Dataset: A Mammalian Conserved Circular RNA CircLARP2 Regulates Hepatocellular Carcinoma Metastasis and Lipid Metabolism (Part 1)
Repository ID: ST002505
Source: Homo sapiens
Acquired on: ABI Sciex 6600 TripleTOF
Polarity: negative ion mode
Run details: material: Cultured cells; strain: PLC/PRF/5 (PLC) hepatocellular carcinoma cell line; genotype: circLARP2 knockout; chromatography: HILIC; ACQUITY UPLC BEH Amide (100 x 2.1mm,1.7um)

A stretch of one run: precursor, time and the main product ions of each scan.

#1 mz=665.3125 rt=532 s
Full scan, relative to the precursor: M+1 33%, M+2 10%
119.0335 (7); 124.0398 (4); 150.0584 (6); 174.0763 (4); 219.1047 (4); 261.1331 (100); 318.8779 (9); 343.1527 (9); 412.1917 (6); 605.2930 (30)

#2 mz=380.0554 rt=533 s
59.0114 (7); 78.9600 (100); 96.9701 (18); 98.9686 (7); 111.0160 (7); 158.9245 (39); 176.9394 (11); 226.9336 (11); 242.8831 (11); 282.0349 (42)

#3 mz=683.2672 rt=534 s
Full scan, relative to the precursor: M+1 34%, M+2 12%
119.0352 (7); 150.0585 (9); 243.1220 (9); 261.1288 (100); 343.1504 (6); 412.1893 (7); 490.1738 (4); 605.2833 (84); 606.2793 (6); 639.2591 (7)

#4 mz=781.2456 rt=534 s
78.9613 (4); 150.0482 (4); 261.1311 (19); 343.1609 (8); 396.8667 (11); 561.8993 (8); 605.2833 (100); 660.0270 (11); 683.2703 (92); 781.2393 (8)

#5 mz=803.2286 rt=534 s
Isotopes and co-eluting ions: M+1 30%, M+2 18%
238.9902 (5); 261.1290 (14); 270.0156 (13); 381.0854 (6); 605.2663 (22); 606.2866 (6); 610.1226 (8); 683.2634 (20); 725.2349 (6); 803.2209 (100)

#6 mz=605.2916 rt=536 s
219.1154 (7); 261.1289 (44); 272.9512 (10); 282.0399 (35); 300.0476 (17); 305.0211 (7); 323.0219 (27); 362.0057 (37); 384.9793 (100); 402.9899 (54)

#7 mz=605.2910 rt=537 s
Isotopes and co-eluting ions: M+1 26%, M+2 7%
219.1133 (9); 261.1311 (63); 272.9581 (17); 282.0398 (54); 300.0524 (14); 323.0193 (23); 362.0030 (36); 384.9820 (100); 402.9955 (56); 508.0920 (7)

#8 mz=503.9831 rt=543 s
78.9589 (37); 260.8929 (60); 294.0658 (37); 322.8477 (37); 326.0443 (60); 328.0492 (100); 328.0670 (60); 340.8561 (37); 366.8690 (37); 467.9794 (60)

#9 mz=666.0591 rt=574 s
89.0206 (3); 141.0160 (3); 168.0597 (3); 172.9659 (3); 261.1332 (17); 262.1264 (9); 482.9611 (6); 587.7637 (6); 606.2963 (15); 666.0654 (100)

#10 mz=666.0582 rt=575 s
119.0336 (21); 150.0533 (21); 219.1152 (21); 261.1264 (100); 262.1287 (60); 346.0482 (21); 363.0033 (21); 464.7957 (21); 605.2968 (40); 606.2824 (40)

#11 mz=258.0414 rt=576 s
61.9884 (33); 74.0205 (33); 78.9626 (100); 96.9632 (33); 109.9438 (33); 123.0498 (33); 168.0470 (67); 171.0034 (67); 196.9079 (33); 196.9927 (33)

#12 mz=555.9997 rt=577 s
116.9731 (1); 393.9666 (6); 455.9145 (1); 475.9895 (4); 476.0140 (2); 477.9904 (1); 493.9767 (2); 536.0147 (6); 537.9977 (2); 555.9963 (100)

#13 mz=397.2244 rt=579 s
43.0018 (6); 59.0158 (20); 78.9626 (12); 96.9632 (12); 131.0841 (9); 232.9187 (9); 258.8813 (12); 318.8633 (9); 360.8304 (9); 397.2225 (100)

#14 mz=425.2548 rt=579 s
78.9589 (40); 96.9605 (23); 128.0326 (18); 134.0463 (23); 143.0424 (23); 160.0072 (18); 175.0142 (18); 304.0551 (47); 328.0417 (23); 425.2546 (100)

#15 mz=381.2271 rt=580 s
59.0126 (17); 78.9602 (23); 96.9550 (6); 242.8769 (11); 260.8952 (11); 280.8990 (17); 280.9131 (17); 281.8937 (11); 318.8384 (11); 381.2282 (100)

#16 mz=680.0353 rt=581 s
59.0147 (13); 555.9962 (100); 557.0072 (5)

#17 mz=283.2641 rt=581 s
283.2611 (100); 283.2777 (50)

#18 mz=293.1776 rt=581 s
42.9972 (25); 72.9941 (25); 96.9605 (100); 214.9113 (25); 220.1524 (25); 232.9187 (50); 274.8674 (25); 274.8814 (25); 283.2588 (25)

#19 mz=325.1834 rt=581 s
59.0158 (100); 78.9601 (67); 96.9743 (67); 183.0054 (33); 184.0181 (33); 214.9134 (33); 240.8815 (33); 262.8643 (33); 293.1869 (67)

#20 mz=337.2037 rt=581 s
42.9990 (67); 59.0179 (67); 78.9626 (100); 96.9591 (100); 96.9701 (67); 111.0073 (67); 198.9184 (67); 258.9197 (100); 274.8767 (100); 325.1771 (100)

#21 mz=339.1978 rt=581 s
59.0093 (7); 61.9906 (14); 78.9576 (21); 96.9715 (7); 154.0523 (7); 154.0593 (7); 178.9113 (14); 183.0092 (28); 337.2106 (14); 339.1978 (100)

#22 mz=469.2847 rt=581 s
61.9873 (17); 316.0468 (17); 326.0239 (17); 326.0468 (33); 339.1926 (67); 339.2159 (17); 469.2782 (100)

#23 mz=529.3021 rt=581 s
96.9605 (100); 141.0211 (100); 447.9984 (100); 469.2629 (100); 493.8517 (100); 511.8331 (100)

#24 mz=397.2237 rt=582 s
59.0136 (18); 78.9564 (6); 78.9639 (18); 96.9633 (12); 108.0179 (6); 258.8769 (12); 302.8410 (12); 318.8810 (12); 378.8477 (12); 397.2226 (100)

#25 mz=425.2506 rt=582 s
78.9614 (23); 96.9633 (17); 128.0341 (11); 134.0430 (17); 158.9230 (11); 254.0793 (17); 304.0599 (17); 328.0416 (17); 408.0152 (17); 425.2516 (100)

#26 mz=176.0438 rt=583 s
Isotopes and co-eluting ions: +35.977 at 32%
78.9626 (67); 80.0376 (67); 81.0401 (33); 81.0489 (100); 131.0407 (33); 139.9303 (67); 149.0345 (67)

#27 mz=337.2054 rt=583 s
42.9990 (25); 59.0126 (13); 78.9576 (25); 96.9605 (19); 111.0132 (13); 258.9176 (19); 274.8815 (78); 274.8955 (25); 318.8911 (35); 337.2004 (100)

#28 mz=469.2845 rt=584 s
59.0136 (10); 61.9873 (18); 96.9619 (18); 122.9829 (10); 225.0244 (10); 260.8907 (10); 274.8815 (10); 337.1978 (28); 337.2108 (28); 469.2875 (100)

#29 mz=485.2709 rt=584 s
59.0147 (66); 61.9862 (34); 88.0397 (34); 168.0307 (34); 176.0511 (34); 247.1128 (34); 361.8401 (34); 364.8399 (34); 384.8416 (34); 469.2693 (100)

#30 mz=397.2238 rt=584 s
59.0158 (63); 96.9605 (16); 154.0611 (16); 283.2589 (31); 318.8584 (16); 319.9961 (16); 360.8118 (16); 378.8477 (31); 397.2198 (100)

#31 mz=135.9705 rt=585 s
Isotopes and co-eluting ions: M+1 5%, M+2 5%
79.9558 (100); 99.9580 (100)

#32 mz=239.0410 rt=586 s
59.0157 (25); 61.9839 (50); 61.9906 (100); 74.9859 (25); 92.9258 (25); 93.0437 (50); 154.0627 (75); 207.0416 (75); 220.8596 (75); 223.0242 (100)

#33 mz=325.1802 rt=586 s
42.9990 (8); 59.0136 (23); 78.9601 (8); 96.9590 (8); 180.9298 (15); 183.0129 (8); 236.8768 (8); 262.8619 (15); 325.1845 (100)

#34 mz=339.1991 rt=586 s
59.0136 (100); 61.9873 (100); 78.9526 (33); 78.9613 (67); 183.0091 (67); 256.9045 (33); 276.8557 (33); 276.8791 (67); 302.8554 (33); 320.8787 (67)

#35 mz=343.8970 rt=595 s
42.9999 (11); 61.9895 (89); 78.9551 (11); 121.9395 (11); 176.0417 (30); 178.9076 (11); 180.0333 (11); 240.9100 (19); 258.9243 (100); 284.2720 (49)

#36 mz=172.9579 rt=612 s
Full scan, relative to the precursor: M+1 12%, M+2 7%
76.9688 (20); 136.9379 (100); 154.9465 (22)

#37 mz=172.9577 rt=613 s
76.9701 (26); 136.9363 (100); 154.9500 (25)

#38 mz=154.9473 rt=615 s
59.0136 (100); 76.9701 (10)

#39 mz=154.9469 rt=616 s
59.0147 (100); 76.9700 (10)

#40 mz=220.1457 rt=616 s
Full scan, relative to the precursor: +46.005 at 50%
42.0051 (6); 59.0147 (12); 61.9906 (100); 74.9604 (6); 79.9558 (6); 121.0674 (12); 148.0497 (23); 149.0619 (76); 205.1194 (96); 220.1482 (51)

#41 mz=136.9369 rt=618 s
45.9961 (7); 65.0068 (7); 65.0385 (7); 66.0008 (15); 76.9688 (71); 78.9176 (7); 78.9601 (15); 93.0342 (100); 99.9243 (74); 136.9362 (15)

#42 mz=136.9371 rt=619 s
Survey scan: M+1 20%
41.9987 (12); 66.0008 (15); 76.9700 (89); 78.9214 (15); 78.9651 (19); 91.0217 (12); 93.0355 (74); 99.9243 (100); 108.0179 (15); 136.9395 (15)

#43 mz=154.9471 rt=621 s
59.0147 (100); 76.9713 (13); 96.9591 (3); 136.9396 (5)

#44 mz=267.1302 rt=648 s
59.0158 (84); 61.9906 (98); 82.9716 (24); 92.9258 (31); 96.9618 (53); 98.9561 (91); 171.1358 (100); 185.1558 (31); 204.9141 (24); 210.0754 (24)

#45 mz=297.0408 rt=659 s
59.0168 (37); 61.9895 (87); 76.9700 (18); 79.9558 (29); 92.9285 (18); 132.0494 (100); 135.9760 (18); 149.0087 (29); 183.0091 (29); 281.0188 (29)

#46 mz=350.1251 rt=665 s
45.9961 (5); 59.0147 (19); 61.9883 (86); 96.9576 (25); 119.9491 (11); 121.9456 (11); 146.9677 (88); 148.9726 (5); 188.9435 (18); 265.1541 (100)

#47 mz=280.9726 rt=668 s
41.9996 (9); 59.0146 (18); 61.9905 (100); 79.9583 (52); 96.9617 (18); 132.0444 (14); 177.9013 (14); 185.1537 (25); 196.0136 (22); 199.1679 (18)

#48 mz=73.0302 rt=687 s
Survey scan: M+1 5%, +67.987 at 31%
42.0004 (29); 44.9961 (29); 73.0299 (100)

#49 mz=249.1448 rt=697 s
59.0146 (100); 61.9861 (79); 78.9200 (79); 80.9653 (79); 92.9270 (50); 148.9724 (79); 149.0239 (50); 154.9445 (50); 162.0072 (50); 220.1395 (79)

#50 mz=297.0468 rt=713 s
59.0158 (43); 61.9895 (100); 94.9235 (14); 119.9414 (14); 129.0904 (14); 132.0494 (27); 149.0070 (14); 157.1247 (14); 183.0130 (27); 264.9872 (35)
